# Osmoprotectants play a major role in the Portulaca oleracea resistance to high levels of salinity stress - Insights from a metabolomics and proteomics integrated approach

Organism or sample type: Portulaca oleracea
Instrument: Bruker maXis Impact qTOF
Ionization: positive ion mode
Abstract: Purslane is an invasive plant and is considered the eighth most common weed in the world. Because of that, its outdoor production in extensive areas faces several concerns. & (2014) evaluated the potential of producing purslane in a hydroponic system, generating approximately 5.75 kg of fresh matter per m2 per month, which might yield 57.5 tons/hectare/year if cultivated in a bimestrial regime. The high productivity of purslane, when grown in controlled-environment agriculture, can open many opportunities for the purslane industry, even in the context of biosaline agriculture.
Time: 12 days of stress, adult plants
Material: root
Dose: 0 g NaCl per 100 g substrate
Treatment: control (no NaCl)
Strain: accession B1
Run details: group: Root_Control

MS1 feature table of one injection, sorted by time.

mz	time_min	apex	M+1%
809.6	3.75	1.1e3	-
575.5	3.76	1.0e3	-
430.9	3.76	1.0e3	-
315.2	3.76	9.9e2	-
984.7	3.76	8.6e2	-
307.2	3.76	2.1e3	-
339.3	3.76	8.5e2	-
908.5	3.77	1.0e3	-
360.3	3.77	9.5e2	-
295.3	3.77	8.9e2	-
362.9	3.78	1.3e3	-
372.3	3.78	1.1e3	-
430.9	3.78	9.4e2	-
746.6	3.79	1.1e3	-
803.6	3.79	9.6e2	-
751.5	3.79	9.6e2	-
306.9	3.81	9.7e2	-
681.8	3.81	9.3e2	-
353.3	3.81	8.3e2	-
301.1	3.82	1.9e3	-
839.1	3.82	1.0e3	-
907.5	3.83	1.2e3	-
295.3	3.83	9.4e2	-
1522.0	3.84	9.6e2	-
339.3	3.84	9.4e2	-
371.3	3.85	2.2e3	-
433.3	3.86	1.0e3	-
719.9	3.86	8.4e2	-
984.2	3.86	8.2e2	-
360.3	3.88	9.3e2	-
422.4	3.88	8.6e2	-
868.1	3.88	8.4e2	-
362.9	3.90	1.7e3	-
306.1	3.90	1.4e3	-
377.3	3.90	8.8e2	-
797.9	3.90	8.6e2	-
421.4	3.91	2.5e3	-
289.2	3.91	2.3e3	-
432.4	3.91	1.8e3	-
490.9	3.91	1.2e3	-
430.9	3.91	1.1e3	-
445.3	3.91	1.0e3	-
468.4	3.91	1.0e3	-
867.6	3.91	9.8e2	-
622.0	3.92	2.6e3	-
307.2	3.92	2.4e3	-
381.4	3.92	1.6e3	-
453.4	3.92	1.0e3	-
301.1	3.93	1.8e3	-
310.9	3.93	1.8e3	-
489.4	3.93	8.3e2	-
432.4	3.94	1.9e3	-
339.3	3.94	1.1e3	-
897.1	3.94	9.8e2	-
331.9	3.94	9.3e2	-
489.8	3.95	1.1e3	-
526.4	3.96	8.7e2	-
297.9	3.96	1.9e3	-
773.6	3.96	1.4e3	-
758.9	3.96	1.1e3	-
362.9	3.96	1.0e3	-
817.6	3.96	8.2e2	-
720.2	3.97	1.1e3	-
452.4	3.98	1.8e3	-
482.4	3.98	1.2e3	-
327.0	3.98	1.2e3	-
759.2	3.98	1.1e3	-
445.4	3.99	1.1e3	-
483.3	3.99	8.6e2	-
506.9	3.99	8.4e2	-
371.3	4.00	2.1e3	-
817.7	4.00	1.6e3	-
954.7	4.00	1.1e3	-
604.8	4.00	1.0e3	-
772.6	4.01	2.5e3	-
362.9	4.01	1.4e3	-
295.3	4.01	8.2e2	-
734.6	4.02	1.7e3	63
345.1	4.02	1.3e3	-
371.3	4.03	2.3e3	-
378.9	4.03	9.0e2	-
406.3	4.03	8.9e2	-
875.0	4.03	8.2e2	-
327.2	4.04	1.7e3	-
299.9	4.04	1.1e3	-
339.3	4.04	9.5e2	-
441.4	4.05	1.1e3	-
926.2	4.06	9.2e2	-
736.6	4.06	8.3e2	-
720.5	4.06	8.2e2	-
654.5	4.06	1.5e3	-
371.3	4.07	2.4e3	-
632.5	4.07	2.1e3	-
362.9	4.07	1.3e3	-
526.4	4.07	8.7e2	-
839.6	4.08	2.3e3	37
854.6	4.08	1.3e3	-
461.4	4.08	8.9e2	-
637.5	4.09	1.9e3	65
718.5	4.09	1.3e3	-
983.7	4.09	9.4e2	-
758.9	4.09	8.2e2	-
633.5	4.10	1.0e3	-
359.3	4.10	9.3e2	-
818.7	4.10	8.5e2	-
816.7	4.11	2.6e3	-
1522.0	4.11	8.9e2	-
301.1	4.11	1.8e3	-
430.9	4.11	1.1e3	-
509.4	4.12	9.8e2	-
777.9	4.12	8.3e2	-
739.2	4.12	8.2e2	-
509.8	4.13	1.0e3	-
855.6	4.14	1.3e3	-
323.1	4.15	2.3e3	-
285.0	4.15	2.1e3	-
751.5	4.15	1.1e3	-
525.3	4.16	9.7e2	-
783.6	4.16	8.8e2	-
512.4	4.16	1.6e3	-
594.5	4.16	1.6e3	-
527.3	4.16	1.1e3	-
465.5	4.17	2.5e3	-
868.1	4.18	1.1e3	-
595.5	4.18	1.1e3	-
781.1	4.19	1.1e3	-
778.2	4.19	1.0e3	-
493.4	4.20	1.5e3	-
509.4	4.20	9.6e2	-
461.4	4.20	9.4e2	-
453.8	4.20	8.3e2	-
327.2	4.21	1.9e3	-
473.4	4.21	1.2e3	-
471.4	4.21	1.1e3	-
553.5	4.21	2.0e3	-
720.5	4.22	9.3e2	-
424.4	4.22	8.6e2	-
722.5	4.22	8.3e2	-
720.2	4.23	9.5e2	-
367.1	4.23	8.2e2	-
521.4	4.24	1.5e3	-
492.9	4.25	9.2e2	-
360.3	4.25	8.6e2	-
469.5	4.26	1.3e3	-
452.5	4.26	9.5e2	-
509.8	4.26	9.1e2	-
455.3	4.26	8.4e2	-
353.3	4.26	1.1e3	-
739.9	4.26	8.5e2	-
295.1	4.27	2.3e3	-
495.8	4.28	1.2e3	-
452.5	4.28	9.5e2	-
327.2	4.29	1.4e3	-
466.5	4.29	1.3e3	-
983.7	4.29	1.3e3	55
339.3	4.29	1.1e3	-
417.4	4.29	9.0e2	-
373.9	4.29	8.8e2	-
440.9	4.29	8.4e2	-
505.5	4.30	1.6e3	-
923.0	4.30	1.4e3	-
371.3	4.31	2.3e3	-
435.5	4.31	1.5e3	-
324.1	4.31	1.0e3	-
378.9	4.31	9.4e2	-
286.1	4.31	8.4e2	-
489.8	4.31	2.3e3	-
331.9	4.31	1.0e3	-
372.3	4.32	1.2e3	-
810.1	4.32	1.0e3	-
664.5	4.32	9.5e2	-
797.2	4.32	9.2e2	-
323.1	4.33	2.5e3	-
415.3	4.33	1.0e3	-
451.5	4.34	2.4e3	-
307.2	4.34	2.3e3	35
301.1	4.34	1.8e3	-
300.9	4.34	1.2e3	-
315.2	4.35	1.2e3	-
894.7	4.35	1.1e3	-
327.2	4.36	1.9e3	-
362.9	4.36	1.4e3	-
925.7	4.36	1.0e3	-
984.2	4.36	9.8e2	-
406.3	4.36	9.2e2	-
468.5	4.36	2.3e3	-
523.4	4.36	2.1e3	47
744.6	4.36	1.4e3	-
570.5	4.36	9.6e2	-
368.4	4.36	9.5e2	-
739.8	4.36	9.2e2	-
455.4	4.36	8.8e2	-
371.3	4.37	2.6e3	-
797.9	4.37	9.2e2	-
777.9	4.37	9.0e2	-
1042.2	4.37	8.8e2	-
751.5	4.37	8.6e2	-
491.4	4.38	1.4e3	-
738.6	4.38	1.2e3	-
856.0	4.38	8.4e2	-
475.4	4.39	1.6e3	-
838.6	4.40	1.0e3	-
301.1	4.41	1.4e3	-
452.4	4.41	8.4e2	-
362.9	4.41	1.4e3	-
662.1	4.41	9.2e2	-
569.5	4.42	1.2e3	-
509.4	4.43	1.1e3	-
685.4	4.44	1.8e3	-
1013.2	4.44	1.1e3	-
509.8	4.44	9.8e2	-
897.1	4.44	9.4e2	-
307.2	4.45	2.1e3	-
661.8	4.45	1.0e3	-
362.9	4.46	1.5e3	-
686.4	4.46	2.4e3	-
301.1	4.46	1.8e3	-
293.2	4.46	1.4e3	-
797.2	4.46	8.9e2	-
493.4	4.47	2.6e3	-
471.4	4.47	1.4e3	-
327.2	4.48	1.8e3	-
438.4	4.48	1.3e3	-
913.7	4.48	9.6e2	-
307.2	4.49	2.3e3	-
471.6	4.49	1.2e3	-
489.8	4.49	1.0e3	-
308.2	4.49	9.7e2	-
739.2	4.49	8.9e2	-
437.5	4.51	1.7e3	-
482.4	4.51	1.0e3	-
415.3	4.51	8.6e2	-
371.3	4.51	2.6e3	-
704.4	4.51	9.7e2	-
681.2	4.51	8.6e2	-
354.3	4.52	1.2e3	-
748.6	4.52	8.9e2	-
836.6	4.52	8.1e2	-
494.4	4.53	1.5e3	-
306.9	4.53	8.9e2	-
327.2	4.54	1.8e3	-
852.7	4.54	1.4e3	54
468.5	4.55	1.2e3	-
855.3	4.55	9.0e2	-
371.3	4.56	2.0e3	-
306.1	4.56	1.4e3	-
327.0	4.56	1.1e3	-
719.9	4.56	1.1e3	-
758.2	4.56	8.2e2	-
810.1	4.56	8.9e2	-
486.3	4.57	1.1e3	-
816.9	4.59	1.0e3	-
751.5	4.59	8.5e2	-
817.3	4.59	8.3e2	-
601.5	4.60	9.7e2	-
642.8	4.61	9.6e2	-
875.3	4.61	8.7e2	-
642.5	4.61	8.5e2	-
805.6	4.62	9.5e2	-
641.5	4.62	9.2e2	-
613.5	4.63	2.5e3	-
362.9	4.63	1.6e3	-
339.3	4.63	1.0e3	-
299.2	4.63	9.4e2	-
371.3	4.64	2.5e3	-
635.5	4.64	1.8e3	-
608.5	4.65	2.5e3	45
617.5	4.65	8.8e2	-
955.7	4.65	8.2e2	-
489.8	4.66	1.9e3	43
614.5	4.66	1.5e3	-
1013.2	4.66	1.3e3	-
495.8	4.66	1.3e3	-
379.0	4.66	1.2e3	-
295.9	4.66	1.1e3	-
331.9	4.66	1.0e3	-
531.9	4.66	9.0e2	-
322.9	4.66	1.1e3	-
839.1	4.66	9.3e2	-
774.6	4.66	8.5e2	-
615.5	4.67	1.7e3	-
313.3	4.67	1.1e3	-
430.9	4.67	1.1e3	-
700.5	4.67	8.2e2	-
327.2	4.69	1.9e3	-
411.4	4.69	1.2e3	-
453.5	4.69	1.2e3	-
835.9	4.69	1.0e3	-
299.9	4.69	8.9e2	-
640.5	4.70	2.3e3	-
371.3	4.70	2.3e3	-
436.3	4.70	1.1e3	-
751.5	4.71	1.0e3	-
603.5	4.71	1.0e3	-
616.5	4.71	9.5e2	-
327.2	4.71	1.8e3	-
362.9	4.71	1.4e3	-
499.8	4.72	1.2e3	-
1223.0	4.72	8.2e2	-
752.0	4.73	8.2e2	-
483.4	4.73	8.2e2	-
301.1	4.74	1.7e3	-
297.9	4.74	1.5e3	-
617.5	4.74	1.3e3	-
485.8	4.74	1.1e3	-
350.9	4.74	9.6e2	-
642.5	4.74	8.6e2	-
373.9	4.74	8.4e2	-
926.7	4.74	8.2e2	-
894.3	4.75	1.1e3	-
306.1	4.76	1.3e3	-
397.3	4.76	9.6e2	-
816.9	4.76	8.8e2	-
689.8	4.76	8.5e2	-
301.1	4.76	2.1e3	-
797.6	4.76	1.4e3	-
722.5	4.76	9.2e2	-
409.3	4.77	1.7e3	-
896.6	4.77	1.1e3	-
490.9	4.77	1.1e3	-
430.9	4.77	8.6e2	-
1070.8	4.78	1.2e3	-
295.2	4.78	1.2e3	-
406.3	4.78	8.7e2	-
856.0	4.78	8.2e2	-
323.1	4.80	2.5e3	-
362.9	4.80	1.3e3	-
397.3	4.80	1.0e3	-
354.3	4.80	1.0e3	-
340.3	4.80	9.0e2	-
293.2	4.81	1.2e3	-
797.2	4.81	9.4e2	-
662.1	4.81	9.0e2	-
926.7	4.81	8.2e2	-
1522.0	4.81	2.4e3	-
453.8	4.81	1.8e3	-
1012.7	4.81	1.1e3	-
531.8	4.81	9.6e2	-
427.4	4.81	8.7e2	-
701.3	4.82	8.4e2	-
759.6	4.82	8.2e2	-
409.3	4.83	2.5e3	35
867.6	4.83	1.1e3	-
485.8	4.83	9.2e2	-
297.3	4.83	9.0e2	-
1071.3	4.83	8.9e2	-
471.9	4.84	1.3e3	-
461.4	4.84	8.8e2	-
299.9	4.84	8.3e2	-
327.2	4.85	1.2e3	-
894.3	4.85	9.0e2	-
301.1	4.86	1.8e3	-
1042.2	4.86	9.3e2	-
751.5	4.86	1.1e3	-
1041.7	4.86	1.1e3	-
430.9	4.86	1.0e3	-
424.9	4.87	1.4e3	-
720.5	4.87	9.7e2	-
353.3	4.87	9.3e2	-
371.3	4.88	2.5e3	-
327.2	4.88	1.5e3	-
897.1	4.88	1.4e3	-
324.2	4.88	8.4e2	-
306.1	4.89	1.3e3	-
301.1	4.90	1.4e3	-
362.9	4.90	1.3e3	-
954.7	4.90	1.1e3	-
766.6	4.92	1.3e3	56
835.9	4.92	1.0e3	-
778.2	4.93	1.2e3	-
700.8	4.94	1.2e3	-
307.2	4.95	2.5e3	-
763.0	4.95	1.3e3	71
550.6	4.95	8.9e2	-
327.2	4.96	1.9e3	-
883.6	4.96	1.0e3	-
780.6	4.96	9.5e2	-
936.5	4.97	1.2e3	-
763.2	4.97	1.0e3	-
360.3	4.97	9.8e2	-
359.3	4.97	9.3e2	-
764.0	4.97	9.2e2	-
988.5	4.97	8.6e2	-
517.4	4.97	8.6e2	-
762.4	4.97	8.4e2	-
301.1	4.98	1.9e3	-
763.3	4.98	1.2e3	77
371.3	4.99	2.3e3	-
846.7	4.99	1.3e3	-
763.1	4.99	1.1e3	-
777.9	4.99	1.1e3	-
354.3	4.99	1.0e3	-
768.6	4.99	9.5e2	-
1100.3	4.99	8.6e2	-
489.8	5.00	1.1e3	-
345.1	5.00	8.8e2	-
395.4	5.01	2.0e3	-
955.2	5.01	1.1e3	-
515.4	5.01	9.5e2	-
846.7	5.02	2.4e3	-
